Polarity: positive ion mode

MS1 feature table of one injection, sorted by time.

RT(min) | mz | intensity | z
6.36 | 586.224 | 4.0e4 | -
6.36 | 146.081 | 3.6e4 | -
6.36 | 531.169 | 3.4e4 | -
6.39 | 412.108 | 2.1e5 | -
6.39 | 174.076 | 1.1e5 | -
6.39 | 423.141 | 5.1e4 | -
6.39 | 208.064 | 5.0e4 | -
6.39 | 569.210 | 4.1e4 | -
6.39 | 231.143 | 3.8e4 | -
6.39 | 342.103 | 3.5e4 | -
6.39 | 198.076 | 3.4e4 | -
6.41 | 319.065 | 1.2e5 | -
6.41 | 177.087 | 3.6e4 | -
6.44 | 90.091 | 1.1e5 | -
6.44 | 409.052 | 4.1e4 | -
6.46 | 434.091 | 9.0e4 | -
6.52 | 152.057 | 2.1e5 | -
6.52 | 113.107 | 1.6e5 | -
6.52 | 383.118 | 5.4e4 | -
6.52 | 386.073 | 4.3e4 | -
6.54 | 180.050 | 8.4e4 | -
6.54 | 481.194 | 6.4e4 | -
6.57 | 146.045 | 3.4e5 | -
6.57 | 209.077 | 1.5e5 | -
6.57 | 229.155 | 9.8e4 | -
6.57 | 128.034 | 5.8e4 | -
6.57 | 323.144 | 4.3e4 | -
6.57 | 586.200 | 3.7e4 | -
6.59 | 189.985 | 4.8e4 | -
6.59 | 126.101 | 4.6e4 | -
6.62 | 402.053 | 7.8e4 | -
6.62 | 173.165 | 5.5e4 | -
6.62 | 134.081 | 4.7e4 | -
6.62 | 344.045 | 4.2e4 | -
6.62 | 205.034 | 3.5e4 | -
6.64 | 202.082 | 6.2e4 | -
6.64 | 201.051 | 4.7e4 | -
6.64 | 121.084 | 4.1e4 | -
6.64 | 348.161 | 4.1e4 | -
6.64 | 240.142 | 4.0e4 | -
6.64 | 198.160 | 3.8e4 | -
6.64 | 195.024 | 3.5e4 | -
6.64 | 296.131 | 3.5e4 | -
6.64 | 242.100 | 3.4e4 | -
6.69 | 202.119 | 3.3e5 | 1
6.69 | 230.027 | 9.2e4 | -
6.69 | 249.108 | 6.1e4 | -
6.69 | 157.170 | 5.4e4 | -
6.69 | 328.120 | 4.4e4 | -
6.69 | 478.155 | 3.6e4 | -
6.72 | 203.139 | 3.3e5 | 1
6.72 | 195.038 | 3.0e5 | -
6.72 | 232.043 | 2.8e5 | -
6.72 | 214.032 | 1.5e5 | -
6.72 | 275.073 | 8.2e4 | -
6.72 | 261.000 | 7.1e4 | -
6.72 | 174.059 | 5.8e4 | -
6.72 | 125.035 | 5.3e4 | -
6.72 | 190.035 | 4.3e4 | -
6.72 | 211.011 | 4.3e4 | -
6.72 | 329.095 | 4.0e4 | -
6.72 | 155.045 | 3.7e4 | -
6.74 | 292.113 | 4.0e5 | 1
6.74 | 267.008 | 3.3e5 | -
6.74 | 245.026 | 2.6e5 | -
6.74 | 234.077 | 2.3e5 | -
6.74 | 347.108 | 1.3e5 | -
6.74 | 190.082 | 9.6e4 | -
6.74 | 162.998 | 8.9e4 | -
6.74 | 311.037 | 7.6e4 | -
6.74 | 511.028 | 6.3e4 | -
6.74 | 206.048 | 6.0e4 | -
6.74 | 198.124 | 4.4e4 | -
6.74 | 236.064 | 4.3e4 | -
6.74 | 499.194 | 3.8e4 | -
6.77 | 400.053 | 1.1e5 | -
6.77 | 304.150 | 1.1e5 | -
6.77 | 282.982 | 5.3e4 | -
6.77 | 101.115 | 5.2e4 | -
6.77 | 311.167 | 4.7e4 | -
6.79 | 231.109 | 2.4e5 | -
6.79 | 129.102 | 1.7e5 | -
6.79 | 276.119 | 5.1e4 | -
6.79 | 103.955 | 3.4e4 | -
6.82 | 339.150 | 1.3e5 | -
6.82 | 115.123 | 6.8e4 | -
6.82 | 406.134 | 4.0e4 | -
6.82 | 348.109 | 3.9e4 | -
6.84 | 163.071 | 1.2e5 | -
6.84 | 349.104 | 1.2e5 | -
6.84 | 412.147 | 5.5e4 | -
6.84 | 117.113 | 5.3e4 | -
6.84 | 250.051 | 4.9e4 | -
6.84 | 449.337 | 3.6e4 | -
6.87 | 119.090 | 2.7e5 | -
6.87 | 194.118 | 1.8e5 | -
6.87 | 296.148 | 8.8e4 | -
6.87 | 281.098 | 8.5e4 | -
6.87 | 290.134 | 6.7e4 | -
6.87 | 464.139 | 4.0e4 | -
6.87 | 422.035 | 3.9e4 | -
6.87 | 271.127 | 3.6e4 | -
6.90 | 234.097 | 4.0e5 | 1
6.90 | 466.119 | 1.4e5 | -
6.90 | 528.173 | 9.1e4 | -
6.90 | 103.039 | 7.5e4 | -
6.90 | 417.023 | 6.8e4 | -
6.90 | 244.079 | 6.4e4 | -
6.90 | 516.176 | 6.0e4 | -
6.90 | 456.061 | 4.6e4 | -
6.90 | 431.039 | 3.6e4 | -
6.92 | 72.081 | 3.4e5 | -
6.92 | 123.097 | 1.6e5 | -
6.92 | 423.031 | 1.3e5 | -
6.92 | 534.187 | 1.2e5 | -
6.92 | 439.005 | 3.7e4 | -
6.92 | 175.043 | 3.6e4 | -
6.95 | 70.065 | 4.2e5 | -
6.95 | 176.139 | 2.1e5 | -
6.95 | 526.204 | 1.1e5 | -
6.95 | 454.061 | 7.1e4 | -
6.95 | 528.204 | 6.5e4 | -
6.95 | 496.147 | 5.5e4 | -
6.95 | 157.134 | 4.9e4 | -
6.95 | 332.133 | 3.6e4 | -
6.95 | 497.128 | 3.5e4 | -
6.97 | 161.165 | 1.6e5 | -
6.97 | 471.031 | 8.8e4 | -
6.97 | 117.068 | 8.4e4 | -
6.97 | 184.144 | 6.4e4 | -
6.97 | 168.077 | 5.1e4 | -
6.97 | 288.203 | 4.9e4 | -
7.00 | 288.118 | 2.1e5 | -
7.00 | 404.118 | 1.1e5 | -
7.00 | 289.102 | 1.1e5 | -
7.00 | 174.998 | 8.0e4 | -
7.00 | 177.088 | 5.8e4 | -
7.00 | 413.141 | 5.7e4 | -
7.00 | 132.095 | 4.7e4 | -
7.02 | 527.200 | 3.6e5 | -
7.02 | 116.037 | 1.5e5 | -
7.02 | 129.139 | 5.5e4 | -
7.02 | 122.079 | 5.4e4 | -
7.02 | 186.124 | 5.2e4 | -
7.02 | 601.334 | 4.2e4 | -
7.05 | 146.165 | 2.5e5 | -
7.05 | 509.190 | 2.5e5 | 1
7.05 | 367.093 | 1.8e5 | -
7.05 | 508.193 | 5.1e4 | -
7.05 | 116.057 | 4.9e4 | -
7.05 | 307.123 | 4.5e4 | -
7.05 | 414.068 | 4.4e4 | -
7.05 | 548.140 | 4.3e4 | -
7.07 | 116.103 | 2.4e5 | -
7.07 | 507.150 | 7.8e4 | -
7.07 | 130.123 | 5.6e4 | -
7.07 | 236.998 | 5.4e4 | -
7.07 | 294.132 | 5.0e4 | -
7.07 | 159.113 | 4.1e4 | -
7.07 | 198.087 | 3.5e4 | -
7.10 | 116.066 | 3.8e5 | -
7.10 | 173.201 | 2.5e5 | -
7.10 | 508.147 | 2.4e5 | 1
7.10 | 116.076 | 2.2e5 | -
7.10 | 157.097 | 2.0e5 | -
7.10 | 331.063 | 1.6e5 | -
7.10 | 219.097 | 1.6e5 | -
7.10 | 500.066 | 1.1e5 | -
7.10 | 525.161 | 1.0e5 | -
7.10 | 222.055 | 9.5e4 | -
7.10 | 209.003 | 9.2e4 | -
7.10 | 71.068 | 7.9e4 | -
7.10 | 231.134 | 6.8e4 | -
7.10 | 291.070 | 6.8e4 | -
7.10 | 183.061 | 6.6e4 | -
7.10 | 483.053 | 6.6e4 | -
7.10 | 493.133 | 6.6e4 | -
7.10 | 641.220 | 4.6e4 | -
7.10 | 289.145 | 4.5e4 | -
7.10 | 279.093 | 4.2e4 | -
7.10 | 174.124 | 3.8e4 | -
7.10 | 516.041 | 3.7e4 | -
7.12 | 206.077 | 4.1e5 | -
7.12 | 270.148 | 3.8e5 | -
7.12 | 226.122 | 3.7e5 | -
7.12 | 181.028 | 3.0e5 | -
7.12 | 201.039 | 2.8e5 | -
7.12 | 205.118 | 2.6e5 | -
7.12 | 166.051 | 1.8e5 | -
7.12 | 517.037 | 1.4e5 | -
7.12 | 116.065 | 1.4e5 | -
7.12 | 162.009 | 1.2e5 | -
7.12 | 158.092 | 1.1e5 | -
7.12 | 179.035 | 1.0e5 | -
7.12 | 199.001 | 9.5e4 | -
7.12 | 228.086 | 9.4e4 | -
7.12 | 309.040 | 7.6e4 | -
7.12 | 219.019 | 7.4e4 | -
7.12 | 494.177 | 7.1e4 | -
7.12 | 334.160 | 7.0e4 | -
7.12 | 721.505 | 6.9e4 | 1
7.12 | 239.087 | 6.8e4 | -
7.12 | 164.007 | 6.4e4 | -
7.12 | 208.075 | 6.3e4 | -
7.12 | 115.939 | 5.3e4 | -
7.12 | 164.092 | 5.2e4 | -
7.12 | 160.133 | 5.2e4 | -
7.12 | 142.123 | 5.1e4 | -
7.12 | 101.107 | 5.0e4 | -
7.12 | 245.124 | 4.9e4 | -
7.12 | 367.134 | 4.7e4 | -
7.12 | 468.151 | 4.5e4 | -
7.12 | 160.035 | 4.4e4 | -
7.12 | 253.129 | 4.4e4 | -
7.12 | 156.102 | 3.5e4 | -
7.15 | 327.158 | 3.1e5 | 1
7.15 | 495.174 | 2.3e5 | -
7.15 | 283.132 | 2.3e5 | -
7.15 | 116.038 | 2.1e5 | -
7.15 | 124.024 | 1.4e5 | -
7.15 | 376.134 | 8.0e4 | -
7.15 | 140.002 | 7.7e4 | -
7.15 | 602.258 | 6.2e4 | -
7.15 | 237.148 | 3.4e4 | -
7.17 | 526.157 | 4.1e5 | -
7.17 | 494.131 | 3.3e5 | 1
7.17 | 424.144 | 3.2e5 | 1
7.17 | 495.055 | 2.0e5 | -
7.17 | 555.194 | 1.8e5 | -
7.17 | 469.146 | 1.4e5 | -
7.17 | 593.147 | 1.2e5 | -
7.17 | 542.155 | 1.1e5 | -
7.17 | 600.159 | 9.8e4 | -
7.17 | 177.160 | 8.7e4 | -
7.17 | 535.146 | 7.9e4 | -
7.17 | 532.171 | 7.5e4 | -
7.17 | 610.117 | 7.4e4 | -
7.17 | 333.170 | 7.1e4 | -
7.17 | 430.158 | 6.7e4 | -
7.17 | 979.137 | 6.5e4 | -
7.17 | 460.087 | 5.7e4 | -
7.17 | 312.120 | 5.6e4 | -
7.17 | 576.134 | 5.4e4 | -
7.17 | 371.315 | 4.4e4 | -
7.20 | 560.165 | 3.7e5 | -
7.20 | 478.084 | 3.6e5 | -
7.20 | 536.142 | 3.1e5 | -
7.20 | 168.069 | 2.9e5 | -
7.20 | 437.108 | 2.8e5 | -
7.20 | 130.050 | 2.8e5 | -
7.20 | 686.227 | 2.7e5 | -
7.20 | 261.071 | 2.7e5 | -
7.20 | 578.176 | 2.5e5 | -
7.20 | 571.163 | 2.5e5 | -
7.20 | 515.152 | 2.0e5 | -
7.20 | 497.142 | 2.0e5 | -
7.20 | 465.152 | 1.9e5 | -
7.20 | 669.215 | 1.8e5 | -
7.20 | 373.171 | 1.4e5 | -
7.20 | 491.152 | 1.3e5 | 1
7.20 | 691.219 | 1.2e5 | -
7.20 | 350.088 | 1.2e5 | -
7.20 | 201.087 | 1.2e5 | -
7.20 | 692.243 | 1.1e5 | -
7.20 | 420.094 | 1.1e5 | -
7.20 | 171.076 | 1.0e5 | -
7.20 | 524.141 | 1.0e5 | -
7.20 | 495.115 | 1.0e5 | -
7.20 | 477.044 | 9.7e4 | -
7.20 | 559.168 | 9.3e4 | -
7.20 | 172.060 | 8.8e4 | -
7.20 | 514.158 | 8.6e4 | -
7.20 | 675.226 | 7.8e4 | -
7.20 | 238.128 | 7.7e4 | -
7.20 | 570.183 | 7.6e4 | -
7.20 | 609.193 | 7.3e4 | -
7.20 | 580.191 | 6.8e4 | -
7.20 | 630.215 | 6.6e4 | -
7.20 | 233.046 | 6.5e4 | -
7.20 | 478.098 | 6.4e4 | -
7.20 | 403.067 | 5.9e4 | -
7.20 | 437.121 | 5.2e4 | -
7.20 | 310.113 | 5.2e4 | -
7.20 | 183.029 | 4.6e4 | -
7.20 | 410.129 | 4.0e4 | -
7.22 | 271.092 | 4.3e5 | 1
7.22 | 395.097 | 4.1e5 | -
7.22 | 190.107 | 3.4e5 | -
7.22 | 191.103 | 2.6e5 | -
7.22 | 304.150 | 2.3e5 | -
7.22 | 261.144 | 2.2e5 | -
7.22 | 165.087 | 1.9e5 | -
7.22 | 426.104 | 1.9e5 | -
7.22 | 558.146 | 1.8e5 | -
7.22 | 440.139 | 1.8e5 | -
7.22 | 493.148 | 1.7e5 | 1
7.22 | 258.108 | 1.3e5 | -
7.22 | 517.172 | 1.3e5 | -
7.22 | 655.199 | 1.3e5 | -
7.22 | 510.162 | 1.2e5 | -
7.22 | 460.073 | 1.2e5 | -
7.22 | 360.072 | 1.0e5 | -
7.22 | 422.109 | 1.0e5 | -
7.22 | 370.114 | 9.8e4 | -
7.22 | 484.146 | 9.8e4 | -
7.22 | 395.110 | 9.5e4 | -
7.22 | 539.153 | 9.2e4 | -
7.22 | 502.158 | 9.1e4 | -
7.22 | 400.125 | 8.4e4 | -
7.22 | 617.219 | 8.4e4 | -
7.22 | 562.181 | 8.1e4 | -
7.22 | 500.144 | 7.7e4 | -
7.22 | 245.076 | 6.8e4 | -
7.22 | 352.104 | 6.7e4 | -
7.22 | 477.102 | 6.3e4 | -
7.22 | 310.175 | 6.2e4 | -
7.22 | 319.095 | 5.7e4 | -
7.22 | 610.177 | 5.6e4 | -
7.22 | 368.098 | 5.3e4 | -
7.22 | 190.090 | 5.1e4 | -
7.22 | 326.108 | 5.0e4 | -
7.22 | 481.115 | 4.9e4 | -
7.22 | 472.146 | 4.8e4 | -
7.22 | 546.151 | 4.8e4 | -
7.22 | 213.087 | 4.7e4 | -
7.22 | 277.102 | 4.4e4 | -
7.22 | 132.077 | 4.2e4 | -
7.22 | 163.111 | 4.0e4 | -
7.22 | 146.118 | 4.0e4 | -
7.22 | 319.065 | 4.0e4 | -
7.22 | 129.018 | 3.7e4 | -
7.25 | 187.108 | 2.8e5 | -
7.25 | 282.083 | 2.6e5 | -
7.25 | 116.037 | 2.5e5 | -
7.25 | 413.120 | 2.4e5 | -
7.25 | 378.083 | 2.4e5 | -
7.25 | 414.104 | 1.9e5 | -
7.25 | 315.034 | 1.9e5 | -
7.25 | 194.048 | 1.6e5 | -
7.25 | 189.039 | 1.5e5 | -
7.25 | 576.157 | 1.5e5 | -
7.25 | 171.029 | 1.2e5 | -
7.25 | 332.078 | 1.1e5 | -
7.25 | 127.050 | 1.0e5 | -
7.25 | 412.124 | 7.5e4 | -
7.25 | 421.144 | 7.5e4 | -
7.25 | 342.102 | 7.2e4 | -
7.25 | 207.062 | 6.2e4 | -
7.25 | 386.109 | 5.7e4 | -
7.25 | 384.093 | 5.4e4 | -
7.25 | 437.140 | 4.3e4 | -
7.25 | 292.102 | 4.0e4 | -
7.27 | 392.118 | 3.6e5 | 1
7.27 | 540.137 | 2.7e5 | 1
7.27 | 418.075 | 2.4e5 | 1
7.27 | 369.042 | 1.7e5 | -
7.27 | 306.081 | 1.4e5 | -
7.27 | 522.126 | 1.3e5 | -
7.27 | 134.061 | 1.2e5 | -
7.27 | 470.153 | 1.1e5 | -
7.27 | 417.079 | 7.8e4 | -
7.27 | 294.081 | 6.9e4 | -
7.27 | 217.107 | 6.3e4 | -
7.27 | 478.155 | 6.2e4 | -
7.27 | 333.044 | 4.7e4 | -
7.27 | 434.129 | 4.3e4 | -
7.30 | 290.110 | 2.4e5 | -
7.30 | 466.119 | 1.9e5 | -
7.30 | 176.092 | 1.6e5 | -
7.30 | 155.010 | 1.5e5 | -
7.30 | 270.073 | 1.3e5 | -
7.30 | 354.202 | 5.5e4 | -
7.30 | 526.121 | 5.5e4 | -
7.30 | 450.124 | 5.3e4 | -
7.30 | 229.082 | 5.1e4 | -
7.32 | 218.046 | 7.7e4 | -
7.32 | 236.057 | 6.7e4 | -
7.32 | 235.100 | 4.9e4 | -
7.35 | 217.118 | 1.3e5 | -
7.35 | 189.123 | 1.3e5 | -
7.35 | 176.055 | 1.1e5 | -
7.35 | 194.102 | 8.1e4 | -
7.35 | 199.108 | 4.1e4 | -
7.37 | 538.162 | 2.6e5 | -
7.37 | 275.087 | 1.8e5 | -
7.37 | 528.135 | 1.8e5 | 1
7.37 | 469.036 | 1.4e5 | -
7.37 | 620.161 | 1.2e5 | 1
7.37 | 429.044 | 1.2e5 | -
7.37 | 347.097 | 1.1e5 | -
7.37 | 638.174 | 1.0e5 | -
7.37 | 463.028 | 9.1e4 | -
7.37 | 215.175 | 7.2e4 | -
7.37 | 629.191 | 5.1e4 | -
7.37 | 324.092 | 4.3e4 | -
7.40 | 648.200 | 2.1e5 | -
7.40 | 606.147 | 1.9e5 | 1
7.40 | 446.058 | 1.8e5 | -
7.40 | 192.098 | 1.2e5 | -
7.40 | 587.195 | 1.2e5 | -
